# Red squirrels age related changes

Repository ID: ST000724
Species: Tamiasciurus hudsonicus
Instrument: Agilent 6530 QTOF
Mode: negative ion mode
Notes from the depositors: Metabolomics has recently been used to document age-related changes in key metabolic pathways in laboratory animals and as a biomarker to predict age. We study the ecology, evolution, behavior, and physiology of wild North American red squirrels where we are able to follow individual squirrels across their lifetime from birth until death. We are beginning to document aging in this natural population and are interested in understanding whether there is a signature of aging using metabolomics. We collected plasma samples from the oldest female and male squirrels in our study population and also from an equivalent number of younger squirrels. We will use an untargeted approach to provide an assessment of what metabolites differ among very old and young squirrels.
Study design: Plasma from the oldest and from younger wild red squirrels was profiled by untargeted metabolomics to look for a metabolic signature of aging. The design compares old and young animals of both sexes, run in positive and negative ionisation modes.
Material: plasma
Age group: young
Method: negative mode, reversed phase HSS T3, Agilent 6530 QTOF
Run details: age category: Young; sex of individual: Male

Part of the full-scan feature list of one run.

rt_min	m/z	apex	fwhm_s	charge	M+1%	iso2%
26.48	887.594	1.7e3	8	-	-	-
26.49	967.634	3.6e3	8	1	53	-
26.49	889.617	3.0e3	8	1	57	51
26.49	957.605	1.7e3	9	-	-	-
26.49	830.571	1.6e3	2	-	-	-
26.50	821.631	6.8e3	8	1	57	47
26.50	798.564	3.4e3	7	1	49	-
26.50	788.535	1.4e3	7	-	-	-
26.51	961.617	1.3e3	9	-	-	-
26.53	173.959	3.6e3	4	-	-	-
26.53	780.585	1.7e3	6	1	43	-
26.55	800.571	2.0e3	7	1	60	-
26.56	164.919	1.4e3	6	-	-	-
26.56	348.950	1.3e3	9	-	-	-
26.57	750.537	2.7e3	7	1	55	23
26.58	102.942	2.5e3	7	-	-	-
26.58	654.561	2.4e3	7	1	44	44
26.58	824.598	1.6e3	6	-	-	-
26.59	834.624	5.1e3	8	1	55	21
26.60	902.612	1.5e3	9	1	76	-
26.61	983.620	1.9e3	7	1	53	-
26.62	640.588	3.2e3	5	1	45	19
26.62	915.633	2.9e3	8	1	64	-
26.63	847.644	6.6e3	7	1	59	45
26.63	630.559	6.4e3	6	1	48	43
26.63	726.534	6.3e3	6	1	52	22
26.63	987.630	1.3e3	8	-	-	-
26.64	993.652	3.7e3	7	1	52	27
26.64	943.626	3.2e3	8	1	67	27
26.64	733.553	1.5e3	10	1	54	-
26.65	743.581	1.7e3	13	1	55	-
26.66	704.595	1.4e3	13	1	49	-
26.68	146.924	2.9e3	204	-	-	-
26.68	138.895	1.9e3	42	-	-	-
26.71	777.553	1.5e3	7	1	44	33
26.72	872.630	1.9e3	10	-	-	-
26.72	832.642	1.7e3	9	1	59	-
26.73	768.565	2.8e3	8	1	64	-
26.73	776.551	2.6e3	6	-	-	-
26.73	680.573	1.3e3	7	-	-	-
26.75	102.943	2.7e3	5	-	-	-
26.77	164.924	1.9e3	35	-	-	-
26.78	629.492	3.8e3	5	1	42	42
26.79	230.872	1.7e3	9	-	-	-
26.79	174.879	1.3e3	13	-	-	-
26.79	929.620	1.2e3	21	1	62	-
26.81	278.875	1.3e3	73	-	-	-
26.81	652.588	2.7e3	8	-	-	-
26.82	928.623	1.9e3	15	-	-	-
26.84	642.560	6.1e3	7	1	45	42
26.84	860.636	5.4e3	12	-	-	-
26.84	653.590	1.3e3	8	1	37	-
26.85	738.534	7.6e3	8	1	59	22
26.88	861.639	2.7e3	12	-	-	-
26.88	184.905	1.3e3	14	-	-	-
26.89	102.943	3.1e3	9	-	-	-
26.89	858.677	3.0e3	8	-	-	-
26.89	702.595	1.7e3	7	1	48	-
26.89	847.619	1.7e3	5	1	52	-
26.89	850.613	1.4e3	11	1	52	59
26.90	180.972	1.3e3	14	-	-	-
26.91	710.631	1.5e3	6	1	66	32
26.91	201.887	1.3e3	18	-	-	-
26.91	700.601	3.4e3	7	1	58	-
26.92	743.583	1.4e3	11	-	-	-
26.95	102.934	3.1e3	5	-	-	-
26.96	862.645	1.7e3	16	-	-	-
26.96	844.642	1.5e3	9	1	76	-
26.97	173.929	4.9e3	8	-	-	-
26.97	756.589	2.1e3	8	1	61	16
26.98	887.568	1.3e3	44	-	-	-
27.01	249.843	1.3e3	26	-	-	-
27.01	475.287	1.6e3	8	-	-	-
27.02	284.878	1.6e3	27	-	-	-
27.02	583.281	1.4e3	137	-	-	-
27.08	184.909	1.4e3	12	-	-	-
27.09	665.537	3.2e3	7	1	49	13
27.10	473.474	1.3e3	4	-	-	-
27.13	159.946	1.6e3	22	-	-	-
27.16	981.651	2.6e3	9	-	-	-
27.16	164.921	1.6e3	4	-	-	-
27.16	971.624	1.3e3	10	1	65	-
27.16	352.917	1.5e3	11	1	33	60
27.17	173.928	5.3e3	30	-	-	-
27.17	913.664	5.1e3	9	1	59	23
27.17	173.958	3.0e3	14	-	-	-
27.17	903.633	2.2e3	8	1	56	57
27.17	931.621	2.0e3	8	1	69	-
27.18	835.647	4.5e3	8	1	51	47
27.19	982.657	1.3e3	8	-	-	-
27.20	201.888	1.4e3	6	-	-	-
27.24	201.885	1.5e3	20	-	-	-
27.25	184.909	1.3e3	3	-	-	-
27.26	754.561	1.5e3	7	1	72	37
27.26	729.383	2.2e3	43	1	46	-
27.29	764.554	1.6e3	8	1	56	35
27.29	278.876	1.4e3	34	-	-	-
27.30	164.924	1.9e3	9	-	-	-
27.31	910.654	2.4e3	8	-	-	-
27.34	740.550	1.5e3	7	1	67	78
27.34	259.871	1.4e3	21	-	-	-
27.36	188.903	1.8e3	105	-	-	-
27.36	927.522	3.0e3	41	-	-	-
27.37	599.320	6.1e3	48	1	35	-
27.38	814.587	2.3e3	14	-	-	-
27.42	102.942	2.8e3	6	-	-	-
27.42	928.526	1.6e3	42	1	42	-
27.43	942.635	1.8e3	9	1	74	68
27.44	886.654	6.6e3	8	1	55	19
27.44	954.642	2.0e3	8	1	63	30
27.45	846.664	2.2e3	9	-	-	-
27.45	138.895	1.6e3	26	-	-	-
27.46	876.626	1.5e3	9	-	-	-
27.46	184.907	1.5e3	10	-	-	-
27.46	201.885	1.4e3	8	-	-	-
27.46	856.687	1.3e3	7	1	66	-
27.46	268.849	1.3e3	10	-	-	-
27.46	698.631	4.6e3	8	1	48	15
27.46	782.580	2.0e3	9	1	57	-
27.51	226.978	1.5e3	222	-	-	-
27.52	173.958	2.1e3	5	-	-	-
27.60	750.555	1.9e3	9	1	55	-
27.60	660.580	1.4e3	7	-	-	-
27.60	184.906	1.3e3	5	-	-	-
27.63	230.871	2.2e3	38	-	-	-
27.66	541.271	1.6e3	35	1	34	-
27.66	259.873	1.4e3	21	-	-	-
27.67	259.870	1.4e3	9	-	-	-
27.68	284.878	1.7e3	38	-	-	-
27.69	864.570	2.2e3	66	1	37	-
27.71	249.843	1.5e3	44	-	-	-
27.71	159.947	1.3e3	15	-	-	-
27.73	138.897	1.3e3	7	-	-	-
27.76	475.289	3.6e3	37	-	-	-
27.77	863.566	3.9e3	83	-	-	-
27.80	692.620	4.0e3	7	1	57	-
27.80	102.942	2.9e3	12	-	-	-
27.80	242.943	1.5e3	121	-	-	-
27.82	184.910	1.3e3	8	-	-	-
27.91	164.924	1.9e3	51	-	-	-
27.92	173.928	5.3e3	28	-	-	-
27.93	231.931	1.5e3	23	-	-	-
27.93	201.889	1.5e3	9	-	-	-
27.93	184.906	1.3e3	22	-	-	-
27.94	138.895	1.7e3	42	-	-	-
27.94	348.956	1.3e3	9	-	-	-
27.95	218.957	1.6e3	86	-	-	-
27.95	352.918	1.3e3	16	-	-	-
27.96	927.677	5.9e3	9	1	60	19
27.96	945.638	1.9e3	10	-	-	-
27.96	646.238	1.4e3	8	-	-	-
27.97	917.649	2.2e3	9	1	63	61
27.97	985.637	1.6e3	10	1	56	62
27.97	173.927	5.4e3	10	-	-	-
27.97	849.663	4.5e3	10	1	64	53
27.97	159.948	1.9e3	25	-	-	-
27.97	362.946	1.7e3	12	1	35	-
27.97	115.955	1.7e3	21	-	-	-
27.97	132.869	1.6e3	55	-	-	-
27.97	242.944	1.3e3	8	-	-	-
27.98	995.665	2.5e3	10	1	65	-
27.99	289.918	1.6e3	14	1	29	-
27.99	209.921	1.3e3	8	-	-	-
27.99	946.638	1.2e3	10	1	42	-
28.02	207.925	1.6e3	9	-	-	-
28.07	102.943	2.9e3	25	-	-	-
28.07	259.871	1.3e3	8	-	-	-
28.14	778.565	2.2e3	9	-	-	-
28.15	753.529	1.3e3	5	-	-	-
28.18	835.535	2.1e3	37	-	-	-
28.18	201.886	1.4e3	17	-	-	-
28.19	284.877	1.8e3	11	-	-	-
28.19	132.872	1.4e3	4	-	-	-
28.20	658.592	3.7e3	8	1	48	48
28.21	668.622	1.8e3	8	1	43	18
28.25	284.878	1.7e3	19	-	-	-
28.27	230.871	2.2e3	73	-	-	-
28.27	226.978	1.6e3	45	-	-	-
28.29	159.946	1.5e3	14	-	-	-
28.31	101.025	2.7e3	5	-	-	-
28.32	712.647	4.4e3	8	-	-	-
28.34	796.593	1.8e3	8	1	56	-
28.37	713.650	2.3e3	8	1	36	-
28.37	705.621	1.6e3	8	-	-	-
28.43	180.973	1.5e3	77	-	-	-
28.43	657.523	1.3e3	8	1	34	60
28.44	780.583	2.1e3	8	1	59	-
28.47	682.629	1.3e3	8	-	-	-
28.49	764.570	1.8e3	8	-	-	-
28.49	201.885	1.3e3	19	-	-	-
28.50	681.625	4.2e3	8	-	-	-
28.52	138.893	1.3e3	3	-	-	-
28.53	132.869	1.8e3	74	-	-	-
28.56	164.924	1.9e3	29	-	-	-
28.56	138.896	1.4e3	20	-	-	-
28.58	102.946	2.7e3	4	-	-	-
28.63	207.923	1.6e3	44	-	-	-
28.63	159.946	1.3e3	8	-	-	-
28.64	102.946	2.8e3	6	-	-	-
28.67	201.884	1.3e3	3	-	-	-
